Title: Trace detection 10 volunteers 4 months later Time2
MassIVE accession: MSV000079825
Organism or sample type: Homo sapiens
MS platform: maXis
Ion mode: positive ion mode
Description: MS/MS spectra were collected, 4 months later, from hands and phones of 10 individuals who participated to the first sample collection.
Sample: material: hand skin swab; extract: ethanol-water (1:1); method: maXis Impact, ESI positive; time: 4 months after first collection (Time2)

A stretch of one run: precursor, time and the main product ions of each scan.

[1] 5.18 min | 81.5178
75.0075	65
79.0182	100

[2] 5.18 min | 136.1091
127.9730	10
136.1115	100

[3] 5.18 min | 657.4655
117.0918	100
124.0832	40
146.0912	44
154.0905	39
175.1341	89
233.1711	90
245.1420	42
267.1472	37
311.0987	38
329.8336	38
385.2045	47
393.3132	47
654.3802	39
655.3430	58

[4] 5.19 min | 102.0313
79.0165	100
88.0209	56
91.0304	40
97.0239	28
100.0348	36

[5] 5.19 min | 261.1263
176.0776	25
187.0800	25
193.0145	21
204.0710	23
211.0671	22
214.1548	24
222.1828	41
227.1166	26
236.0632	36
238.0642	25
238.9822	22
241.1480	24
243.2076	24
261.1275	100

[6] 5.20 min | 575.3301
107.0839	23
125.0953	27
171.0993	46
227.1274	100
369.2303	55
387.2378	56
388.2365	31
415.2335	42
539.3268	52
557.3351	60
558.3375	25
559.3310	51
572.3517	34
573.3245	30

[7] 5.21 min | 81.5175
79.0157	100

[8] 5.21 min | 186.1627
85.0608	79
99.9700	83
114.0913	84
123.1118	81
128.1039	73
141.1187	100
142.1253	74
143.9964	74
161.9697	89
162.0040	66
164.1159	100
168.1407	76
171.1893	77
182.1531	76

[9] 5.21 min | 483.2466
124.0943	53
214.1025	47
240.1261	67
243.0525	50
254.1383	47
268.2628	50
281.0978	52
295.1483	100
297.1299	47
384.6696	60
404.7066	61
468.3303	50
481.2488	80
481.3015	47

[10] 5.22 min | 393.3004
117.0707	31
126.0558	50
142.9383	32
151.0715	33
156.0707	36
201.9771	33
227.0685	33
268.2586	47
290.2465	52
311.1255	58
335.3032	100
353.1361	54
365.0617	80
390.8062	33

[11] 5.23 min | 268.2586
86.9841	61
93.0735	53
163.0619	56
187.1425	58
189.0122	65
205.1412	63
211.1956	55
245.0967	76
246.1118	65
249.1635	58
250.1095	54
250.8711	62
254.1031	100
256.1313	56

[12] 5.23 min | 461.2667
97.1003	23
153.1013	24
165.1218	17
193.1277	18
230.2475	100
231.2485	28
245.1413	24
248.1267	19
273.1762	33
301.1017	19
327.1567	18
443.2751	23
459.2680	27
459.3309	21

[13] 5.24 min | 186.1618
103.9457	84
112.1196	93
113.0593	86
115.1000	95
117.9807	100
126.0886	72
126.9662	93
128.1171	77
143.9980	98
159.1138	86
162.9678	100
163.9322	95
167.0738	65
179.9757	91

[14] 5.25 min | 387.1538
107.0817	28
136.9202	51
154.9327	39
305.1097	28
314.2020	28
323.1244	32
341.0854	27
341.1270	100
359.0764	28
359.1526	48
361.1395	24
364.1420	37
365.1521	36
367.2926	24

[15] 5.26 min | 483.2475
142.1227	72
152.0834	69
171.0999	69
191.9759	67
239.1245	76
300.1526	73
311.1263	84
312.1170	74
341.1369	68
391.2192	72
447.2901	73
449.7221	75
458.7697	67
481.2827	100

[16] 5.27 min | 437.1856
127.1233	40
131.0055	39
150.1264	100
187.1073	42
224.0974	38
249.0872	46
267.0887	39
303.1209	43
304.1196	42
357.1422	60
368.1519	47
395.1397	68
435.2203	45
435.2812	56

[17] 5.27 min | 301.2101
93.0716	34
107.0901	39
123.1166	49
131.0852	35
133.1002	33
161.1301	55
169.0995	38
173.1311	75
201.1616	37
213.1615	37
242.1535	32
255.2106	100
256.2140	49
269.2658	33

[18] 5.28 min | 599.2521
125.0984	13
142.9329	19
171.0994	21
177.0588	14
218.9257	15
234.1133	14
311.1246	100
312.1303	27
313.1355	20
337.2700	29
397.2267	25
415.2337	71
428.0970	14
597.3498	31

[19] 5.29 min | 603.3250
125.0959	29
153.0908	25
171.0986	23
227.1289	72
228.1308	26
245.1408	18
311.1262	18
397.2251	77
415.2353	100
416.2359	41
567.3220	27
585.3304	22
586.3314	18
600.2576	23

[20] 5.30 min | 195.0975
95.0483	67
96.0482	31
121.0299	25
123.0788	27
141.0574	30
149.0636	25
149.0968	25
167.0691	100
168.0686	48
172.9779	31
179.1120	38
181.0671	28
192.1089	34
195.1008	65

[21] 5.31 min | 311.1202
86.0956	15
95.0502	14
139.1139	13
142.9390	85
144.9341	14
189.1219	18
229.1007	14
253.1414	18
259.1954	13
261.1279	13
268.2647	100
289.1430	15
291.2213	17
292.1884	13

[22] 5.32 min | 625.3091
109.1035	61
189.1110	61
211.0953	94
223.0679	71
242.9689	63
311.1244	75
312.1318	90
325.1925	59
336.2297	72
437.2150	100
438.2232	70
468.2314	59
622.3087	72
623.3182	73

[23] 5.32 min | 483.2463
146.0913	56
161.0606	46
175.0809	56
176.1041	50
185.1524	48
191.0730	55
209.1186	50
217.1918	52
300.1154	49
403.2227	62
431.2863	57
437.1296	46
481.2456	80
481.2919	100

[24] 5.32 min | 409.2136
117.9706	18
157.0820	18
173.0249	19
207.1418	17
216.9983	17
242.1753	16
277.2141	17
327.2581	18
333.1675	16
366.1782	18
373.2408	18
374.2971	20
407.2441	29
409.2188	100

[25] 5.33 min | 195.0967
95.0516	54
135.1218	35
136.0720	39
140.0450	35
150.0534	46
154.9714	100
157.9688	30
164.9227	27
167.0695	86
168.0685	55
176.1173	33
192.1143	43

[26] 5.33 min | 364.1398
107.0860	35
108.0562	35
123.0810	34
137.9263	34
154.9346	40
268.0036	41
307.2041	36
323.1258	63
323.1749	38
339.2142	35
341.1321	100
348.2431	38
353.1479	34
362.2398	72

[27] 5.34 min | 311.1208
95.0480	4
142.9368	20
143.9397	4
149.1353	5
155.1123	6
158.9731	4
215.1810	4
241.1971	4
251.1232	4
266.1101	4
268.2631	10
279.1520	5
307.1511	4
311.1250	100

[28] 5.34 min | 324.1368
107.0467	24
123.1175	24
152.0784	28
155.0298	100
155.0801	28
156.1079	25
157.0617	26
162.0594	42
176.0760	24
183.1076	29
222.1053	26
266.0971	24
277.1386	65
279.1021	28

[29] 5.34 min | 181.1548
107.0858	12
109.0990	9
109.1017	13
110.0993	9
111.0809	12
116.9694	14
121.0995	11
125.0626	12
125.0960	10
137.1268	15
139.1145	14
158.9129	11
163.1437	28
181.1586	100

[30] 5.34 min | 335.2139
98.0636	21
99.0427	17
107.0796	22
171.0797	22
193.0778	20
217.1180	22
227.1733	17
248.1516	17
259.2044	17
288.2023	18
295.1498	18
305.1443	24
333.2004	18
335.2179	100

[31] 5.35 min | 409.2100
115.0679	71
174.0418	87
195.0991	75
197.9197	70
201.9863	100
230.2463	95
236.1301	94
271.1432	75
285.0653	70
290.2196	77
301.2190	70
333.2213	72
363.1127	72
369.0951	71

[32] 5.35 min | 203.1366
109.0950	4
151.1105	19
157.1490	17
176.0351	16
193.0750	22
203.1380	100

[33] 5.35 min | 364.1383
136.9199	70
164.0366	39
203.1363	39
215.0700	39
293.2041	36
305.0966	35
308.8556	38
319.2244	35
325.2442	35
344.3055	36
354.1839	38
355.1434	45
359.1458	57
362.2359	100

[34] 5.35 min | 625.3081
153.0987	19
193.0778	15
322.2041	20
325.2119	18
335.2224	16
429.1346	17
490.2355	18
602.8409	16
622.8734	20
623.0423	20
623.1417	22
623.2932	21
623.3303	45
625.3121	100

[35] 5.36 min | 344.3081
95.0885	16
105.0300	11
190.9487	10
240.2377	13
245.1167	11
278.2816	21
288.2687	13
290.2866	11
291.2809	10
308.2938	100
309.2980	24
326.3044	27
327.3438	10
341.1266	16

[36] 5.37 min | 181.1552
97.1022	12
97.9671	7
107.0858	13
109.0970	11
123.1109	11
126.9639	10
134.8926	10
135.1146	13
141.9519	11
155.9711	8
163.1438	11
179.1035	16
181.1581	100

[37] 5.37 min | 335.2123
90.0625	89
123.0741	100
125.0960	62
161.1350	66
172.1330	65
175.1489	76
177.1273	70
224.0971	68
263.0670	55
273.0901	72
299.1604	91
315.1659	84
321.1190	80
333.1791	55

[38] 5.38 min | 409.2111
152.0834	46
155.0132	47
159.1212	44
161.1082	46
166.0616	60
300.1526	49
311.1193	76
319.2849	50
342.1485	45
349.3239	46
369.0875	50
404.1335	53
406.6861	45
407.2428	100

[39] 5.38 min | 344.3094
109.0660	10
109.1007	20
112.1239	11
179.1571	13
218.1048	10
225.2175	22
240.2281	11
278.2848	14
290.2793	14
306.2757	13
308.2946	100
309.2924	14
313.1697	12
326.3081	18

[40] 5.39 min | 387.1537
136.9237	49
138.9191	21
154.9319	100
171.1174	21
202.2441	24
248.2147	23
282.2785	23
305.1078	27
308.1605	22
322.6727	23
323.1227	33
341.1279	53
359.1453	33
377.1517	37

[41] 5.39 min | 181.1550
84.1180	14
97.9672	15
97.9948	13
107.0811	13
109.1021	22
123.1165	40
125.0962	21
135.1125	12
137.1093	14
143.9533	14
161.0857	25
163.1510	12
167.1022	17
181.1575	100

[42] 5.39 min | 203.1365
155.8571	40
163.0824	38
180.0105	93
180.1094	100
182.1021	83

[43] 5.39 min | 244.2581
131.0898	47
179.1411	27
180.8152	31
181.0588	33
183.0244	36
190.1660	35
202.0432	54
203.1140	33
203.1393	100
205.1499	49
207.2075	35
221.1561	33
226.2507	54
235.8950	32

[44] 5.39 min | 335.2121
174.0893	22
184.0706	23
188.1214	20
189.1410	17
206.1317	23
245.1483	28
262.9383	17
299.1884	21
310.2322	29
312.6698	20
333.1382	28
333.1918	18
333.2249	26
335.2161	100

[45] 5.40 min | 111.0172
79.0215	34
87.0028	32
88.0216	56
89.0061	23
90.0022	26
91.0265	100
97.0139	27
97.0301	43
100.0147	29
101.0084	29
102.0291	29
106.0136	23
109.0245	34
111.0160	21

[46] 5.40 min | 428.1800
136.9221	33
216.1751	24
236.9906	20
248.1332	21
287.1192	20
305.1080	45
323.1175	65
324.1146	26
341.1263	100
342.1291	26
350.1694	25
359.1430	34
364.1486	39
382.1553	59

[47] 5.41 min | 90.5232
78.9288	22
79.0162	100
88.0210	92

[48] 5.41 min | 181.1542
83.0499	86
87.9744	36
91.0549	62
97.0709	72
97.9671	58
109.1018	100
111.0801	84
121.9287	44
123.1161	73
137.1348	72
139.0315	33
139.1113	91
163.1478	98
168.0708	84

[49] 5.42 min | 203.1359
142.9234	58
143.9961	58
157.1316	23
172.0953	100

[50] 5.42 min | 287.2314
103.0831	30
109.0992	70
110.1076	30
123.1147	87
124.1229	30
143.0900	32
161.1296	100
173.1229	30
175.1499	46
212.1642	32
240.1875	35
267.1046	37
269.2244	70
271.1630	38

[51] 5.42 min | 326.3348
123.1183	62
149.1329	60
197.0863	81
227.1314	62
249.1026	63
261.1917	60
267.1924	58
275.0242	65
286.1754	68
296.1389	63
304.1693	65
305.1002	68
309.1741	60
312.0925	100

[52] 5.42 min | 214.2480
125.9858	100
131.0577	87
144.0057	80
144.0678	81
149.1305	71
167.0069	74
177.1009	21
181.0506	67
184.0920	87
190.0780	20
192.0891	89
195.1242	54
207.0325	49

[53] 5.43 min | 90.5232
79.0161	81
79.0527	17
87.9632	40
87.9931	13
88.0062	31
88.0222	100
88.0529	6
89.0004	71

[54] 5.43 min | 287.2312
109.0995	70
123.1161	44
129.0717	51
135.1163	67
139.1489	56
145.1023	80
161.1320	73
173.1304	81
175.1510	66
186.1365	74
211.1566	72
240.1889	100
260.2470	56
269.2312	73

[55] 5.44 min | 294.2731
95.0787	12
124.1163	11
129.0581	16
153.0865	12
175.1543	13
182.1919	15
207.1157	15
219.0698	12
231.0082	12
239.1061	13
259.2457	14
265.2441	22
277.2151	17
294.2756	100

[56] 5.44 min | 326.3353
148.1139	67
161.0629	75
178.0637	95
219.1699	75
226.2132	83
246.1400	72
251.1140	83
268.0749	76
276.8791	68
283.0998	70
296.0705	71
305.2359	71
320.9445	100
324.1148	79

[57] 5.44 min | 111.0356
79.0155	98
79.9969	49
87.0018	59
88.0006	46
88.0240	100
90.0078	55
93.0005	44
97.0101	44
97.0256	48
98.0302	54
100.0116	52
106.0197	61
109.0389	50
111.0369	45

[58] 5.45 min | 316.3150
93.0677	23
107.0900	26
125.0916	26
135.0846	34
149.0973	27
173.1294	24
188.0858	26
245.2291	26
246.1213	24
275.1233	26
297.2909	24
298.1632	26
299.1624	26
316.3177	100

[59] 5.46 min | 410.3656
95.0857	17
212.2002	17
219.2170	19
321.3156	31
338.3410	58
339.3438	30
348.3204	52
349.3262	34
350.3444	23
358.3065	30
367.3687	24
376.3198	100
377.3211	30
393.3433	21

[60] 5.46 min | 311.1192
99.0773	84
123.0763	76
124.0365	77
137.1348	99
142.9402	100
205.2352	77
230.1015	87
231.2411	77
250.0395	83
269.1479	79
271.1990	81
290.0942	85
293.1701	81
293.2129	87

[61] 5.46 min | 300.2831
97.1022	6
121.1059	8
135.1146	6
161.1259	8
185.1006	6
222.2241	6
243.1328	7
247.1526	8
252.2679	17
264.2643	15
281.8387	6
282.2804	100
283.2849	24
300.2872	30

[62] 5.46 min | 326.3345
110.1055	67
138.1037	77
142.9371	81
193.1249	100
220.8791	83
226.2132	100
227.2274	76
258.1043	76
263.1316	75
267.2574	87
283.1198	71
292.2065	77
302.1697	72
307.1600	100

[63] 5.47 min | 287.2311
105.0321	32
111.1187	35
135.1182	31
149.1305	55
184.1649	33
211.1710	36
232.0347	35
240.1844	32
252.8388	31
257.2249	53
259.2430	57
262.9315	39
265.1338	43
287.2352	100

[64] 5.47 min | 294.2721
99.0793	59
109.1033	48
119.0841	44
125.0626	48
135.1146	53
137.1162	64
146.9752	52
162.1406	52
246.9868	45
259.2013	43
265.2468	100
266.1653	44
277.1852	53
277.2216	78

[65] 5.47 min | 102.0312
79.0159	55
82.0184	14
84.0760	14
84.9450	14
84.9570	13
88.0217	100
91.0262	28
97.0262	57
99.9589	6
102.0350	11

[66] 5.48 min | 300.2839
91.0549	7
104.0701	21
121.1109	4
211.2059	6
252.2675	13
253.2728	7
263.2607	4
264.2688	9
266.2543	4
282.2782	100
283.2847	27
284.2826	8

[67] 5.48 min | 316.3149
88.0752	13
105.0348	20
106.0863	27
149.0594	100
150.0613	11
151.0604	5
276.1640	6

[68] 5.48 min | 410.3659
109.1007	34
170.1542	21
182.1540	19
207.2158	23
338.3390	34
348.3253	36
350.3483	20
358.3045	18
367.3618	37
368.3805	17
376.3200	100
377.3251	27
393.3460	23
408.2369	17

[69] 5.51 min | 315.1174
105.0324	13
149.0597	100
150.0629	12

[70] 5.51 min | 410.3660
170.0971	21
184.1757	20
229.2689	19
279.2152	22
281.0439	21
307.2488	20
321.3101	19
338.3425	29
350.3434	35
358.3323	25
368.3766	26
376.3222	100
377.3290	25
393.3499	24

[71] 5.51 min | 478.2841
83.0916	6
91.0530	6
109.0999	6
212.1032	6
220.1491	6
239.1706	5
241.1336	7
263.2542	6
337.2731	100
338.2761	32
459.2926	6
462.3147	6
475.3321	11
478.2869	24

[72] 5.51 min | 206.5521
105.0329	100
105.0606	12
106.0359	19
116.0500	16
142.1203	12
160.9920	14
179.0042	37
179.9996	30
186.0495	12
187.1152	25
195.0484	61
197.0080	13
203.0626	14
204.0547	34

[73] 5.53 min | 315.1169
105.0325	16
106.0849	6
149.0594	100
150.0618	19

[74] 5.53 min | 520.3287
184.0730	100
185.0765	8

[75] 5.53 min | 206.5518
93.0734	35
99.0436	45
105.0320	100
106.0339	31
109.1012	38
125.9809	28
143.9961	71
160.9895	62
166.9348	28
177.1220	32
195.0462	36
196.1264	37
197.0079	30
204.0554	40

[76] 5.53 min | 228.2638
97.9907	6
105.0312	22
109.0929	7
127.1186	8
147.1199	9
151.1129	6
153.0888	7
160.0741	7
183.0807	6
185.1032	7
191.1742	8
196.9772	8
212.2401	9
228.2664	100

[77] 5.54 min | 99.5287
97.0238	100
97.0630	28
97.0767	24

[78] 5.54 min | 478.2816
139.1136	13
163.1456	13
263.2296	20
337.2740	100
337.3154	18
338.2722	25
349.2048	13
361.2527	13
455.2722	14
468.7084	14
475.3221	40
476.2469	19
476.3230	27
478.2800	25

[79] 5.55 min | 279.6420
83.0825	71
123.1183	72
125.0003	71
125.0947	83
134.1055	91
149.0285	76
151.1081	100
179.0903	96
191.0616	74
216.0168	67
240.1017	96
241.1049	92
263.2350	70
271.1466	89

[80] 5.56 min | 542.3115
111.0956	17
125.0070	19
146.9801	40
184.0733	100
211.8483	14
227.1283	26
228.8895	17
337.2772	29
359.2528	15
440.2385	16
483.2503	30
513.8013	14
539.2593	21
540.3250	22

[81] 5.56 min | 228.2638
105.0321	87
118.0850	60
121.1016	56
151.0348	65
163.9678	69
170.1231	63
183.1346	69
183.1562	65
190.0478	96
191.0974	100
192.1195	60
197.0165	57
217.0917	96
225.2696	60

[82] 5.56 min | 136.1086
116.0071	10
116.9630	15
121.9572	1
127.1142	11
136.1109	100

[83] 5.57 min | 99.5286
79.0155	85
80.9950	79
89.0004	71
97.0062	100
97.0297	69

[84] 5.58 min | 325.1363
137.0626	41
142.9414	100
169.1252	47
177.0824	46
177.1142	41
219.1729	35
263.1985	36
267.1590	37
284.2898	54
306.1342	36
306.1789	65
307.1094	39
323.2125	54
323.2750	68

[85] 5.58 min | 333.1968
93.0754	100
171.1006	89
181.1176	74
193.1471	66
198.0347	81
207.0326	95
207.0670	72
248.2333	66
264.0461	84
274.1141	76
292.1385	68
293.1872	72
312.1700	80
317.2435	78

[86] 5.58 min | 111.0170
79.0031	89
83.9957	89
88.0221	100
89.0038	93
90.0059	82
97.0099	97
97.0269	90
98.0085	21
99.9509	27
100.0096	88
104.8792	62
109.0140	66

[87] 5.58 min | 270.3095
97.1023	77
107.1003	67
123.1117	73
126.0305	86
147.0742	94
155.1446	91
158.1887	100
189.0423	71
197.1283	73
217.1957	82
225.1442	94
227.0954	74
230.1499	77
240.1104	91

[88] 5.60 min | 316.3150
88.0733	16
111.1165	12
149.0575	100
151.1301	11
155.0850	13
205.0954	11
227.0503	12
246.9961	12
258.2755	24
272.2961	12
281.0739	11
297.2906	13
298.3027	21
299.2809	10

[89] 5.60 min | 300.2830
97.1022	39
104.0717	100
124.0719	36
125.0604	38
186.0929	46
226.2353	35
231.2137	40
239.2445	45
254.2821	40
256.0069	36
271.1497	38
284.2888	87
294.1113	36
298.3038	58

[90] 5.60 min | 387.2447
147.1203	35
159.1162	81
173.1287	39
174.1400	49
185.1286	35
201.1488	37
213.1567	33
269.2259	100
305.2776	35
306.2639	38
332.2048	34
353.2631	40
371.2457	96
385.1492	31

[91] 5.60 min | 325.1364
93.0734	72
104.0086	68
109.0970	66
139.1066	63
142.9383	100
153.1307	55
163.1075	81
199.0413	62
223.1714	63
240.9282	60
285.2737	62
293.1768	59
319.0928	63
323.1740	58
